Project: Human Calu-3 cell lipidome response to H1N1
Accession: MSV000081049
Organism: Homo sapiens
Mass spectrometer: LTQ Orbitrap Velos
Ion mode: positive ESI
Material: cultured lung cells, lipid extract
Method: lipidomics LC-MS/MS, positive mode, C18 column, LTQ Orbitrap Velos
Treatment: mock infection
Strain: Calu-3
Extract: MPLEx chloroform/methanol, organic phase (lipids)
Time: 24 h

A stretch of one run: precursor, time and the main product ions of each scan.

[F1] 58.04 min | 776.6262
183.9693 = 148, 386.3272 = 43, 392.3821 = 71, 414.3994 = 73, 613.6625 = 53, 635.5718 = 182, 653.7588 = 102, 733.6057 = 999

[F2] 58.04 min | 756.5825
95.0856 = 82, 146.9817 = 207, 184.0731 = 999, 363.2895 = 520, 364.2927 = 893, 365.2956 = 548, 366.3069 = 67, 391.3203 = 212, 392.3242 = 364, 393.3266 = 284, 394.2984 = 102, 551.5406 = 228, 697.5145 = 484, 756.5911 = 129

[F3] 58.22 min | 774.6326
184.0079 = 999, 185.0745 = 252, 186.0875 = 106, 633.7051 = 63, 731.5695 = 54

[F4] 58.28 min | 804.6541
184.1766 = 95, 289.2813 = 119, 387.2932 = 305, 392.4120 = 364, 418.2966 = 452, 446.3762 = 121, 541.3684 = 69, 652.3917 = 111, 680.6577 = 47, 706.7828 = 212, 772.8528 = 162, 786.4739 = 216, 794.7913 = 59, 804.6509 = 999

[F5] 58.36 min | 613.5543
264.2393 = 999, 265.2173 = 914, 595.6752 = 93

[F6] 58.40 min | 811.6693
183.9472 = 946, 429.3907 = 87, 530.4730 = 115, 629.6073 = 157, 630.8563 = 141, 632.7513 = 123, 649.8612 = 107, 650.7773 = 312, 651.4542 = 104, 688.7217 = 121, 752.9568 = 223, 753.6669 = 999, 769.5352 = 253, 794.5253 = 101

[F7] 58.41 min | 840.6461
184.0585 = 999, 509.3213 = 63, 542.1122 = 56, 717.6360 = 209, 743.0699 = 72, 781.3479 = 47, 785.4008 = 66, 805.0779 = 118, 809.6658 = 62, 820.2344 = 53

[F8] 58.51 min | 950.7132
478.5863 = 518, 592.5801 = 412, 651.8970 = 607, 662.6542 = 347, 721.7527 = 332, 769.2083 = 307, 791.8114 = 266, 827.6283 = 999, 874.5587 = 567, 890.7491 = 781, 891.6924 = 352, 909.5688 = 240, 931.4058 = 336, 932.9016 = 493

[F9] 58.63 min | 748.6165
184.0237 = 999, 185.0341 = 250, 186.0141 = 93, 606.6243 = 66, 607.5759 = 369

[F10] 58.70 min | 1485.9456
641.4913 = 614, 649.8109 = 349, 720.6449 = 422, 721.6648 = 429, 722.7073 = 436, 737.8718 = 361, 740.8751 = 414, 763.7292 = 999, 765.5659 = 556, 783.9507 = 443, 1120.8979 = 616, 1323.8182 = 667, 1467.0011 = 576, 1467.9409 = 520

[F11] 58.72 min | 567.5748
241.1409 = 263, 282.2384 = 999, 300.2008 = 712, 310.2854 = 423, 329.2803 = 394, 467.4235 = 257, 499.6884 = 234, 507.3810 = 686, 511.2919 = 178

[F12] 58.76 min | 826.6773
184.1460 = 215, 185.1149 = 122, 317.1646 = 79, 589.0989 = 41, 619.8101 = 79, 629.7930 = 37, 664.8604 = 69, 728.8905 = 63, 766.6523 = 61, 767.6852 = 570, 768.6761 = 123, 794.2286 = 47, 808.8481 = 45, 826.6847 = 999

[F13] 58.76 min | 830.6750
152.0544 = 40, 184.0525 = 999, 338.3410 = 102, 366.2630 = 196, 385.2742 = 117, 413.2729 = 194, 446.3854 = 151, 580.8825 = 65, 707.7261 = 304, 732.3217 = 165, 770.6476 = 357, 771.8121 = 703, 812.5244 = 799, 813.5123 = 373

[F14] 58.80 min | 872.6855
184.0683 = 264, 464.3427 = 212, 490.3501 = 149, 550.6769 = 87, 591.6298 = 86, 687.8093 = 303, 731.7909 = 177, 749.6515 = 66, 769.4553 = 53, 774.6707 = 85, 812.5981 = 134, 813.6149 = 999, 854.9675 = 165, 855.6447 = 59

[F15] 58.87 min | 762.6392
184.0320 = 999, 185.0106 = 165, 186.0483 = 79, 294.3131 = 199, 638.6727 = 63

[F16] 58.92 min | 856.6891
184.1010 = 999, 327.3036 = 311, 464.4036 = 809, 470.6666 = 730, 573.2629 = 547, 595.6565 = 589, 599.6368 = 639, 758.6193 = 629, 769.5363 = 304, 780.4071 = 435, 797.0411 = 488, 837.8656 = 688, 838.8792 = 674, 841.1943 = 572

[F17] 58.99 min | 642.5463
182.0552 = 67, 262.2480 = 129, 287.8020 = 58, 311.2783 = 218, 313.3600 = 345, 337.3313 = 102, 354.3312 = 76, 408.0124 = 176, 415.8871 = 49, 580.5258 = 62, 582.1917 = 117, 614.8631 = 165, 624.6319 = 999, 625.5880 = 377

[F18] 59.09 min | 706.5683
131.0875 = 261, 184.0469 = 999, 211.2533 = 190, 258.1855 = 153, 327.3329 = 148, 373.2698 = 213, 379.3792 = 403, 438.3427 = 131, 464.4482 = 355, 518.3601 = 212, 580.3738 = 557, 583.4502 = 224, 603.5392 = 322, 704.6688 = 240

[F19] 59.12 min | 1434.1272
313.2228 = 48, 364.2154 = 286, 367.4083 = 116, 392.2991 = 349, 563.6767 = 101, 589.7216 = 80, 686.6812 = 58, 704.6171 = 693, 730.5995 = 999, 926.8099 = 99, 954.8289 = 78, 980.8514 = 198

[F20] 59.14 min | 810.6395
184.1043 = 185, 264.2922 = 55, 627.6643 = 157, 628.8903 = 144, 629.7441 = 211, 630.7148 = 999, 632.6982 = 98, 647.7753 = 220, 648.7333 = 504, 751.6064 = 936

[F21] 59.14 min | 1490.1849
718.6470 = 335, 719.7643 = 614, 744.6003 = 499, 745.7388 = 595, 746.6588 = 999, 747.6548 = 645, 759.5504 = 364, 760.7279 = 330, 761.7951 = 167, 770.6897 = 281, 772.1236 = 233, 772.7717 = 666, 773.6700 = 490, 1432.2129 = 184

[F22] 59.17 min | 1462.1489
364.2368 = 234, 365.3635 = 102, 367.2797 = 117, 368.3298 = 87, 392.3591 = 141, 590.6562 = 159, 713.7130 = 88, 730.5992 = 550, 731.6267 = 999, 732.5814 = 513, 953.7354 = 150, 954.8925 = 158, 981.8707 = 175, 983.0046 = 98

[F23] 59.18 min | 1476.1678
367.3117 = 80, 392.7213 = 139, 605.6168 = 999, 606.7484 = 94, 730.7643 = 240, 732.8781 = 102, 744.8208 = 84, 745.9717 = 204, 746.7291 = 649, 758.7839 = 140, 760.6638 = 158, 772.6648 = 259, 773.7219 = 132, 786.7152 = 159

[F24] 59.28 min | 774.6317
183.9765 = 999, 185.0210 = 276, 185.9764 = 64, 505.3947 = 47

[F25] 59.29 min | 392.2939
294.3167 = 999, 295.3198 = 171, 392.2936 = 947

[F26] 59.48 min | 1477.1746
605.6699 = 219, 606.6096 = 392, 607.6478 = 175, 706.5859 = 135, 720.6241 = 83, 730.6763 = 290, 732.5956 = 113, 746.6556 = 366, 747.5948 = 599, 748.6647 = 999, 749.6836 = 60, 760.7185 = 103, 772.5425 = 410, 774.7826 = 59

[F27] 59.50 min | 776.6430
184.0731 = 999, 185.0767 = 238, 186.0775 = 102

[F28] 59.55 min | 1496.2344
746.6409 = 108, 747.6802 = 140, 748.6936 = 999, 749.6711 = 208, 762.6942 = 172, 931.7416 = 90

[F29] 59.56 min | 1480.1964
706.6648 = 107, 720.7318 = 369, 732.6577 = 375, 733.7368 = 93, 734.6840 = 794, 746.5968 = 462, 748.6814 = 999, 760.6957 = 381, 761.7332 = 123, 762.6341 = 117, 772.7158 = 158, 773.6757 = 99, 774.6285 = 109, 917.9033 = 100

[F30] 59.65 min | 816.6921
184.0734 = 999, 185.0770 = 243, 186.0777 = 138

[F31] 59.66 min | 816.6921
184.0363 = 999, 185.1108 = 276, 186.0199 = 146, 631.7092 = 71, 757.5114 = 53, 798.7466 = 244

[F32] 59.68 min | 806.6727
351.9919 = 678, 399.4807 = 492, 422.5176 = 167, 446.4687 = 405, 598.6721 = 999, 614.5905 = 689, 628.7649 = 782, 682.6311 = 410, 708.6041 = 800, 751.6823 = 281, 776.4637 = 277

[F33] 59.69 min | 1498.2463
748.6794 = 860, 749.6506 = 999, 750.6414 = 206, 762.6415 = 145, 763.6542 = 189, 931.7051 = 75, 932.7354 = 100, 1438.1886 = 50

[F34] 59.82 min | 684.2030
149.0449 = 335, 221.0844 = 426, 225.0428 = 316, 239.0949 = 175, 281.0511 = 139, 285.0096 = 234, 299.0617 = 155, 341.0179 = 728, 355.0702 = 656, 359.0284 = 999, 400.9844 = 127, 418.9948 = 71, 429.0886 = 394, 475.0033 = 66

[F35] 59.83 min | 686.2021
149.0449 = 702, 221.0844 = 567, 225.0429 = 488, 285.0095 = 308, 341.0180 = 614, 342.0182 = 376, 343.0157 = 643, 355.0701 = 437, 356.0707 = 284, 357.0681 = 446, 359.0285 = 904, 360.0290 = 484, 361.0262 = 999, 431.0871 = 256

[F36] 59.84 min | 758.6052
184.1355 = 999, 387.3395 = 92, 476.4471 = 162, 492.7099 = 44, 589.8501 = 77

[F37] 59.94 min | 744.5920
184.0008 = 999, 462.3594 = 249, 473.4792 = 41, 474.2755 = 59, 684.5201 = 67, 697.7545 = 106, 708.5823 = 48, 726.8091 = 78

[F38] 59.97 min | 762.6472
184.0731 = 999, 185.0768 = 133, 186.0775 = 49, 322.3466 = 134

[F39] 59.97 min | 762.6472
184.0785 = 61, 294.3213 = 96, 322.3166 = 999, 323.3445 = 98, 324.3402 = 77, 719.6050 = 51

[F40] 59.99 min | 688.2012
149.0449 = 489, 221.0843 = 360, 223.0803 = 351, 225.0434 = 289, 287.0068 = 278, 343.0151 = 775, 344.0162 = 325, 345.0139 = 315, 357.0685 = 485, 359.0356 = 353, 360.0281 = 389, 361.0263 = 999, 362.0270 = 403, 363.0231 = 434

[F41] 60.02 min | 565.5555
113.1210 = 121, 127.1502 = 94, 141.1315 = 183, 169.2085 = 369, 183.2230 = 232, 197.2000 = 129, 211.2667 = 171, 253.3109 = 558, 263.3246 = 92, 281.3451 = 175, 291.3477 = 238, 297.3425 = 728, 309.2650 = 999, 325.2517 = 106

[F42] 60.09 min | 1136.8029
298.3451 = 279, 319.1740 = 261, 632.6401 = 581, 648.5670 = 263, 786.4081 = 493, 839.2382 = 272, 847.7416 = 999, 893.2468 = 332, 974.8202 = 300, 1080.0049 = 225, 1109.8181 = 398, 1117.5264 = 405

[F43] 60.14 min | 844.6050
184.0958 = 130, 399.2222 = 67, 591.2150 = 90, 630.6132 = 142, 659.5734 = 170, 690.7609 = 112, 703.6091 = 68, 721.5673 = 88, 746.6796 = 203, 784.7106 = 73, 785.6611 = 999, 801.6864 = 104, 807.4806 = 97, 826.4922 = 276

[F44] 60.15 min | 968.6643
264.2393 = 323, 312.0264 = 130, 408.3922 = 81, 422.3505 = 106, 481.3811 = 105, 504.9766 = 90, 626.7383 = 681, 627.7343 = 114, 629.0014 = 81, 644.7076 = 999, 658.6395 = 177, 785.7800 = 150, 806.9640 = 479, 940.7388 = 231

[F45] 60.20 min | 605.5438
134.9800 = 159, 247.2735 = 185, 265.2053 = 999, 266.1942 = 528, 267.2639 = 420, 304.2773 = 145, 321.3842 = 211, 322.3306 = 177, 340.3689 = 244, 341.2942 = 183, 513.5683 = 134, 530.6431 = 196, 531.6003 = 603, 548.5363 = 123

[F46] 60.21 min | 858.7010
184.0063 = 999, 282.2207 = 56, 520.2744 = 59, 548.6302 = 65, 594.5158 = 120, 600.2498 = 204, 717.8046 = 109, 798.7677 = 151, 799.4384 = 200, 840.8762 = 298, 851.3082 = 143

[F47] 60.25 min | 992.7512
320.8018 = 253, 390.0526 = 214, 546.5756 = 358, 591.8513 = 407, 769.4023 = 330, 774.6823 = 317, 810.5568 = 531, 932.7852 = 489, 933.6639 = 999, 934.5007 = 385, 954.0604 = 344, 955.3940 = 294, 956.3634 = 167, 963.5591 = 198

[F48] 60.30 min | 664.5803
282.3257 = 100, 309.2563 = 999, 311.2702 = 656, 324.8221 = 60, 354.3141 = 44, 603.8558 = 72, 608.3964 = 165, 609.8853 = 69, 621.4698 = 43, 646.7983 = 176

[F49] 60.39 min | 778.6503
95.0856 = 44, 120.9661 = 220, 164.0083 = 274, 184.0730 = 999, 185.0768 = 422, 186.0775 = 452, 187.0811 = 114, 279.2687 = 45, 495.2852 = 47, 615.5707 = 73, 637.5524 = 102, 654.6087 = 97, 735.5277 = 250

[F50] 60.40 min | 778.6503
184.0000 = 274, 185.0812 = 160, 186.0751 = 119, 187.0396 = 59, 387.3324 = 45, 390.3640 = 48, 392.3906 = 87, 414.4267 = 52, 442.4554 = 53, 616.6351 = 62, 654.7729 = 195, 655.5607 = 66, 735.6248 = 999, 736.7974 = 53

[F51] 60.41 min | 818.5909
183.9701 = 267, 633.6133 = 999, 638.6949 = 133, 656.6570 = 43, 695.4685 = 60, 720.5413 = 72, 759.5746 = 350, 775.5872 = 43, 800.7775 = 64

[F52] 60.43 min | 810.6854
184.0826 = 80, 384.4373 = 41, 618.6401 = 50, 627.5566 = 96, 630.6528 = 999, 631.4203 = 46, 632.6530 = 123, 648.6146 = 511, 750.9181 = 98, 751.6196 = 976

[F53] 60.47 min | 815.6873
184.0423 = 999, 185.0532 = 228, 186.0690 = 59, 756.5795 = 40, 797.7144 = 257

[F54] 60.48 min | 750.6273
183.9885 = 999, 184.9903 = 285, 185.9726 = 129, 626.6771 = 41, 653.4572 = 48

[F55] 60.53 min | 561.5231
169.1359 = 251, 215.2525 = 149, 230.0120 = 760, 269.0527 = 255, 353.2895 = 718, 365.2995 = 999, 401.9341 = 290

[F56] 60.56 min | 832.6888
184.0733 = 999, 387.2915 = 69, 523.8458 = 40, 570.2655 = 46, 578.5677 = 43, 670.0172 = 48, 670.1143 = 42

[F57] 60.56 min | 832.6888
184.1271 = 143, 355.1013 = 48, 387.1385 = 213, 446.4222 = 721, 472.4229 = 999, 528.5294 = 43, 647.6564 = 102, 691.6678 = 84, 773.6311 = 188, 774.6879 = 68, 803.0719 = 83, 803.6813 = 66, 814.7112 = 240, 816.5498 = 71

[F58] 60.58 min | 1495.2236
720.6360 = 40, 721.7454 = 89, 746.7277 = 76, 747.6667 = 90, 748.7003 = 999, 749.7252 = 126, 762.7021 = 167, 774.7058 = 50, 775.7444 = 105, 931.8120 = 75

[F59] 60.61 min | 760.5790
184.1099 = 999, 637.5619 = 54, 743.3259 = 147

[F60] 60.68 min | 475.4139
155.1823 = 42, 222.9867 = 63, 419.4945 = 999

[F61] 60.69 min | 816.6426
184.0034 = 999, 185.0522 = 198, 632.5906 = 86, 799.8473 = 75

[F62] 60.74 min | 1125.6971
843.5135 = 83, 899.5391 = 323, 955.6072 = 892, 1011.6011 = 999, 1067.0468 = 53, 1067.7332 = 389, 1079.7656 = 41, 1089.6864 = 55

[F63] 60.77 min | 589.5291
135.1702 = 291, 162.9505 = 344, 205.2271 = 517, 225.1786 = 347, 234.2472 = 440, 247.0935 = 319, 349.2429 = 300, 429.5285 = 269, 434.4366 = 526, 510.4862 = 999, 515.5462 = 374, 530.5631 = 411, 533.5253 = 308, 571.6413 = 650

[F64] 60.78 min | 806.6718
361.2554 = 236, 387.3657 = 208, 420.3348 = 662, 446.3076 = 999, 464.3592 = 135, 465.5066 = 82, 492.4316 = 152, 626.7736 = 220, 644.8038 = 87, 747.5020 = 277, 763.7026 = 316, 777.2375 = 244, 788.5996 = 209, 797.6104 = 89

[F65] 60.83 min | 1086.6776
388.0929 = 166, 472.0210 = 328, 475.5092 = 420, 498.4538 = 216, 574.7109 = 142, 643.7078 = 222, 688.4158 = 211, 716.6925 = 320, 748.8025 = 288, 903.8257 = 204, 1030.8895 = 357, 1051.0477 = 267, 1068.4662 = 999, 1069.4199 = 543

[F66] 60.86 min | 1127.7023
498.4217 = 142, 506.5222 = 103, 774.8315 = 188, 857.3018 = 107, 901.5973 = 327, 957.6382 = 441, 1011.5890 = 255, 1013.5483 = 999, 1014.1531 = 135, 1067.5460 = 687, 1068.7574 = 286, 1069.7705 = 668, 1109.5759 = 100, 1122.2156 = 181

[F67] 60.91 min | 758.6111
183.9699 = 999, 390.2650 = 59, 393.2950 = 66, 518.2711 = 66, 589.7770 = 145, 713.7731 = 63, 740.6731 = 122

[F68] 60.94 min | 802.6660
184.0143 = 999, 185.0400 = 240, 186.0531 = 96, 661.6735 = 250

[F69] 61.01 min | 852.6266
184.0198 = 330, 185.0624 = 75, 709.7609 = 71, 710.7308 = 165, 711.6508 = 999, 793.7245 = 100

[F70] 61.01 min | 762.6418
184.0702 = 999, 186.0229 = 66, 294.2210 = 53, 616.7006 = 56, 617.7726 = 111, 638.5756 = 69, 639.6414 = 134, 720.5706 = 51, 726.7405 = 45

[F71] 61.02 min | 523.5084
141.0536 = 399, 152.1749 = 301, 174.8071 = 112, 383.1996 = 486, 480.4630 = 240, 500.2607 = 288, 505.5413 = 999

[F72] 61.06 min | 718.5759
184.1816 = 634, 265.1772 = 909, 306.3669 = 513, 339.0185 = 132, 359.3226 = 999, 390.1738 = 278, 629.7993 = 361, 660.4576 = 189, 697.7603 = 356, 699.5264 = 477

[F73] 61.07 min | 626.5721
264.2935 = 999, 266.2133 = 115, 402.2473 = 149, 534.7434 = 127, 566.2595 = 214, 567.3511 = 161, 573.1888 = 142, 581.8391 = 202, 602.0777 = 143, 607.7123 = 111, 608.7324 = 334, 610.3595 = 129, 619.3378 = 129, 624.3455 = 133

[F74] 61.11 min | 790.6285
184.1007 = 999, 236.1123 = 44, 478.7292 = 90, 644.7692 = 46, 645.7583 = 45

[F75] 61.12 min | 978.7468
512.4124 = 29, 520.3164 = 37, 633.7395 = 58, 636.5745 = 28, 650.6916 = 29, 654.5409 = 38, 784.6016 = 27, 795.6523 = 44, 796.7279 = 154, 814.9546 = 33, 855.5646 = 90, 918.4620 = 48, 960.5828 = 202, 978.7396 = 999

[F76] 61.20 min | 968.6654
633.2059 = 377, 644.4017 = 511, 654.9048 = 344, 696.3044 = 406, 716.3591 = 423, 776.1227 = 624, 785.4469 = 549, 907.9532 = 470, 908.6835 = 999, 935.6628 = 591, 948.3842 = 776, 950.0602 = 316, 954.4620 = 405, 966.6622 = 728

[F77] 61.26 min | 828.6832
183.9814 = 999, 184.9839 = 155, 186.0674 = 61, 643.6932 = 42, 685.7510 = 57, 686.7017 = 60, 687.6503 = 643, 769.5513 = 49, 785.6262 = 105, 810.7273 = 101

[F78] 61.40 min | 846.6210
120.9662 = 95, 146.9818 = 300, 164.0083 = 180, 184.0732 = 999, 185.0769 = 127, 186.0776 = 117, 387.2888 = 53, 397.3671 = 50, 641.5865 = 111, 661.6114 = 58, 663.5679 = 279, 683.5972 = 76, 705.5788 = 391, 787.5609 = 355

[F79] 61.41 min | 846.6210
705.7162 = 123, 723.5245 = 70, 748.6541 = 59, 787.6766 = 999, 803.6429 = 119

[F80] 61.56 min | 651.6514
341.3124 = 42, 429.4987 = 59, 593.7171 = 127, 621.1801 = 42, 621.8035 = 156, 631.7647 = 74, 633.7217 = 999

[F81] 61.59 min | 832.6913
184.0028 = 558, 355.2436 = 79, 359.2744 = 112, 387.3102 = 171, 446.4320 = 827, 472.4442 = 171, 474.4617 = 999, 647.7164 = 706, 649.7065 = 71, 773.7252 = 148, 774.7162 = 177, 789.6959 = 205, 814.7249 = 432, 815.8047 = 93

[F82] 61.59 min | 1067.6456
390.0341 = 149, 787.3284 = 150, 843.3910 = 799, 899.4555 = 999, 955.5176 = 846, 1011.5793 = 158

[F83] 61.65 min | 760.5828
184.0161 = 999, 478.5046 = 57, 728.1741 = 42

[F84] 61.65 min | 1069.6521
957.5900 = 145, 1012.6515 = 146, 1013.6272 = 999

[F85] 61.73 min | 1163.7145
547.4772 = 369, 659.6750 = 400, 676.7598 = 920, 677.6825 = 841, 918.8716 = 272, 1001.7948 = 666, 1104.8944 = 311, 1106.0428 = 840, 1113.2506 = 295, 1115.6075 = 431, 1119.7988 = 286, 1145.9938 = 999, 1147.1232 = 324, 1154.8207 = 353

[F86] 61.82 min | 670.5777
268.3070 = 38, 283.2973 = 50, 284.2784 = 33, 313.3103 = 27, 385.2314 = 100, 414.3991 = 28, 652.6409 = 639, 653.5241 = 87, 670.5819 = 999

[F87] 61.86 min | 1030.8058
428.4045 = 608, 464.4475 = 374, 492.5001 = 293, 499.4811 = 346, 580.2970 = 290, 723.5698 = 427, 837.0498 = 866, 869.6124 = 312, 906.5293 = 354, 959.9645 = 322, 972.6179 = 475, 987.8289 = 273, 1009.5493 = 885, 1012.0104 = 999

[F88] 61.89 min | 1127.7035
464.3477 = 214, 524.4350 = 188, 747.5049 = 203, 774.6699 = 258, 838.8813 = 246, 952.1963 = 125, 1013.8328 = 154, 1035.9008 = 363, 1067.9373 = 132, 1068.6654 = 335, 1084.4679 = 169, 1100.6970 = 166, 1109.2247 = 257, 1110.0150 = 999

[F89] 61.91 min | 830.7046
183.9829 = 241, 491.3084 = 61, 509.3192 = 78, 578.6100 = 46, 645.6713 = 69, 667.6929 = 64, 679.3204 = 64, 689.6196 = 125, 707.7645 = 51, 771.4486 = 129, 787.6190 = 999, 788.6714 = 44, 812.6464 = 76

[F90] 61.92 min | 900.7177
492.4818 = 88, 788.3988 = 41, 841.2333 = 139, 842.2130 = 52, 843.4871 = 98, 844.3953 = 999, 845.5515 = 230, 882.8663 = 92, 892.8621 = 47

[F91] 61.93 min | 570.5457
149.0601 = 440, 247.9653 = 517, 259.7584 = 105, 291.2067 = 518, 304.0338 = 752, 473.5164 = 291, 500.3896 = 432, 527.4495 = 563, 540.3810 = 218, 542.0801 = 405, 553.4521 = 999
